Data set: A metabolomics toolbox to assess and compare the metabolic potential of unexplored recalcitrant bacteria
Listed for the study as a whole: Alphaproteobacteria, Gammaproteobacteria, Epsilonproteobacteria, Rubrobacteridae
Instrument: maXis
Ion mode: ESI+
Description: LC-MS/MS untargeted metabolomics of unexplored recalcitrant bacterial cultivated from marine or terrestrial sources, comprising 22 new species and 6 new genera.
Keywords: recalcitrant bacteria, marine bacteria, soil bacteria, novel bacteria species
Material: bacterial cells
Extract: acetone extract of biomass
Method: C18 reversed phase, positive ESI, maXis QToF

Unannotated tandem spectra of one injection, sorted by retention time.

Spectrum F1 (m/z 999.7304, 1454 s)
226.9529 20
997.6938 15
999.7313 999

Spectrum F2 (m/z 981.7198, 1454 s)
90.9762 22
226.9521 28
981.7205 999

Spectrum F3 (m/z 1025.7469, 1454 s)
226.9513 26
955.7093 17
956.7081 16
1025.7467 999

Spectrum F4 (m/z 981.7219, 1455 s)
981.7203 999

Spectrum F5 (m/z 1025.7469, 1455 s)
90.9769 15
226.9519 19
743.4905 16
1023.7132 21
1025.7457 999

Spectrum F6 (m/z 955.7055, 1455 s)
226.9520 29
309.2785 21
953.6672 21
955.7054 999

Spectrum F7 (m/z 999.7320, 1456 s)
226.9523 38
307.2631 41
309.2802 40
997.6941 40
999.7316 999

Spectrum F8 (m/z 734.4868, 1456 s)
226.9514 30
256.9626 16
309.2787 23
734.4859 999

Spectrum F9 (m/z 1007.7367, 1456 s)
90.9766 6
226.9527 10
725.4781 7
728.5000 5
797.5019 6
799.5198 5
1005.7207 17
1007.7371 999

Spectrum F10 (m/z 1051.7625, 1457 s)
90.9768 6
769.5065 17
770.5107 8
771.5208 22
772.5260 9
841.5288 9
843.5396 6
981.7184 6
1049.7429 12
1051.7614 999

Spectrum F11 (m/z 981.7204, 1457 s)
226.9506 16
979.6829 30
981.7198 999

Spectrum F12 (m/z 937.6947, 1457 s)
937.6941 999

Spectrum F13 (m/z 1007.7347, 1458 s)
725.4780 5
727.4928 9
1005.7182 6
1007.7352 999

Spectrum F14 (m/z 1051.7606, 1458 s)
769.5065 18
770.5129 8
771.5213 19
772.5229 7
843.5421 7
1051.7618 999

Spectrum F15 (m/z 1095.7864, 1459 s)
533.2947 6
813.5336 33
814.5358 19
815.5497 29
816.5507 19
885.5575 7
1025.7441 9
1095.7887 999

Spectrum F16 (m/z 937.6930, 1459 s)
90.9767 17
935.6570 25
937.6946 999

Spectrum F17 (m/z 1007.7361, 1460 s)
725.4800 6
727.4956 7
1007.7361 999

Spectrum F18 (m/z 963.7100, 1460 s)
683.4677 5
963.7104 999

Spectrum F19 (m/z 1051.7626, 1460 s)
769.5073 15
770.5103 7
771.5225 15
772.5253 6
843.5424 6
1051.7625 999

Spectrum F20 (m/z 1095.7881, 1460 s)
533.2947 6
813.5330 30
814.5375 14
815.5477 31
816.5522 15
887.5708 6
1095.7886 999

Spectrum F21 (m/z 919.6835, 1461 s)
90.9766 10
226.9509 7
917.6566 10
919.6830 999

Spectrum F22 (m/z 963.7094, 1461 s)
681.4548 6
963.7103 999

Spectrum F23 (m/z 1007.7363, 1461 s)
725.4794 7
727.4960 8
728.4984 5
1007.7370 999

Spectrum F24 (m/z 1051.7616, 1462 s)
769.5079 16
770.5099 8
771.5204 17
772.5242 9
1051.7623 999

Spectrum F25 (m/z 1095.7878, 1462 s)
533.2921 8
813.5320 32
814.5363 14
815.5472 28
816.5521 14
885.5541 8
887.5673 7
997.6783 5
1095.7874 999

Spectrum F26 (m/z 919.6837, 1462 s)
90.9764 6
226.9507 7
430.9132 5
919.6834 999

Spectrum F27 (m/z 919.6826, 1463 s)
90.9761 5
919.6835 999

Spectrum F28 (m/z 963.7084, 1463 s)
963.7098 999

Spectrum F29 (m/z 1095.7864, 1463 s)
813.5316 27
814.5345 15
815.5460 36
816.5522 17
885.5471 8
887.5675 11
1095.7872 999

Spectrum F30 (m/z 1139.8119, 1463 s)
577.3201 9
857.5575 41
858.5613 21
859.5742 43
860.5795 19
861.5767 10
931.5880 10
1139.8141 999

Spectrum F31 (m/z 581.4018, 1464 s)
580.4228 29
580.9224 22
581.4026 999

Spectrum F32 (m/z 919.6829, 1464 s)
90.9768 6
226.9514 7
919.6835 999

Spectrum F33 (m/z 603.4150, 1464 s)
226.9515 9
265.9617 12
568.3958 8
600.9183 5
603.4156 999

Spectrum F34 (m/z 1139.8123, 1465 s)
857.5603 34
858.5637 16
859.5727 33
860.5792 19
929.5836 8
1139.8156 999

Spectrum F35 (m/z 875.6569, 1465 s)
90.9769 24
129.9875 6
226.9519 36
265.9623 6
362.9267 14
430.9149 12
873.6472 6
875.6584 999

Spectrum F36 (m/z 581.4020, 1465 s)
580.4218 36
580.9246 41
581.4020 999

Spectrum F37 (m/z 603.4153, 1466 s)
226.9512 9
265.9621 16
603.4150 999

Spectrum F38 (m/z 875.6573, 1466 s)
90.9765 16
158.9642 7
226.9514 28
362.9265 9
430.9129 7
875.6569 999

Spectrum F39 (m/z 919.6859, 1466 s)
90.9761 7
226.9515 9
919.6848 999

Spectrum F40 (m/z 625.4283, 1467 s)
590.4042 13
625.4291 999

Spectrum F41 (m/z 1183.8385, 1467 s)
226.9520 20
901.5849 31
902.5834 21
903.5981 31
904.6023 15
1183.8394 999

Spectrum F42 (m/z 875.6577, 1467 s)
90.9765 13
158.9637 5
226.9523 36
294.9397 6
362.9274 12
430.9149 7
875.6576 999

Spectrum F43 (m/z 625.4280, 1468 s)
590.4078 6
625.4282 999

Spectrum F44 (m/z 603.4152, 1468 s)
226.9518 8
265.9629 11
603.4158 999

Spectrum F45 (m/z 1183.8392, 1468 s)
226.9517 21
901.5814 46
902.5839 27
903.6000 48
904.6060 24
1183.8383 999

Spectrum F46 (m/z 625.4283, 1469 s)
624.4469 10
624.9487 9
625.4276 999

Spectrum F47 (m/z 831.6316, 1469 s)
90.9767 55
158.9641 19
226.9520 112
362.9256 22
625.4281 70
625.9319 63
626.4315 42
831.6312 999

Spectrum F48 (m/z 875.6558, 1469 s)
90.9764 18
226.9515 36
265.9624 8
362.9265 14
875.6574 999

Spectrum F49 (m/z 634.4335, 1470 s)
90.9768 97
158.9633 15
226.9519 198
294.9384 19
362.9271 56
430.9149 17
603.4152 74
603.9186 41
634.4338 999

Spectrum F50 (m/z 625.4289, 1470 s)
309.2791 6
625.4288 999

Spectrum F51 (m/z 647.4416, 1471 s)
309.2812 7
581.4044 11
581.9060 7
612.4218 34
612.9236 21
647.4424 999

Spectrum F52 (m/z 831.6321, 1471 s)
90.9770 23
158.9636 14
226.9518 63
362.9272 12
625.4293 42
625.9300 30
626.4326 15
831.6319 999

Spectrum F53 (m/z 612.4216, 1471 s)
610.9382 9
612.4205 999

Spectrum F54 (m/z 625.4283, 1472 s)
624.4500 7
624.9501 5
625.4287 999

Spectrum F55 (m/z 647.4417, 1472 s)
307.2646 6
309.2803 9
612.4190 6
612.9246 8
647.4423 999

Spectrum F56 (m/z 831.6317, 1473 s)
90.9771 27
158.9644 13
226.9512 59
362.9260 15
625.4277 35
625.9309 32
626.4316 20
831.6311 999

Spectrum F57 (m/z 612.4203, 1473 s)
307.2625 12
309.2798 14
610.4357 14
612.4214 999

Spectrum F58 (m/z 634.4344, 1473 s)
90.9766 80
158.9636 23
226.9519 190
362.9270 47
603.4149 19
634.4343 999

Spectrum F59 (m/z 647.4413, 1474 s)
307.2638 8
309.2790 13
647.4415 999

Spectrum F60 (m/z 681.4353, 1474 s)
647.4414 999
647.9427 798
648.4451 315
648.9468 114

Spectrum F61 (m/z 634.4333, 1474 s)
90.9764 58
158.9647 20
226.9514 130
294.9379 13
307.2658 11
309.2790 12
362.9271 36
603.4164 18
603.9160 11
632.4470 13
634.4343 999

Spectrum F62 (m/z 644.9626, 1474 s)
67.0538 97
69.0693 44
81.0695 87
83.0855 39
91.0540 36
95.0859 72
263.2371 48
265.2524 51
265.9606 42
271.1504 56
307.2638 478
308.2675 121
309.2787 638
310.2832 135
311.2858 34
612.4216 47
612.9166 41
643.4393 999

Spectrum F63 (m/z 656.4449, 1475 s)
625.4280 153
625.9301 79
626.4305 23
653.9727 15
656.4470 999
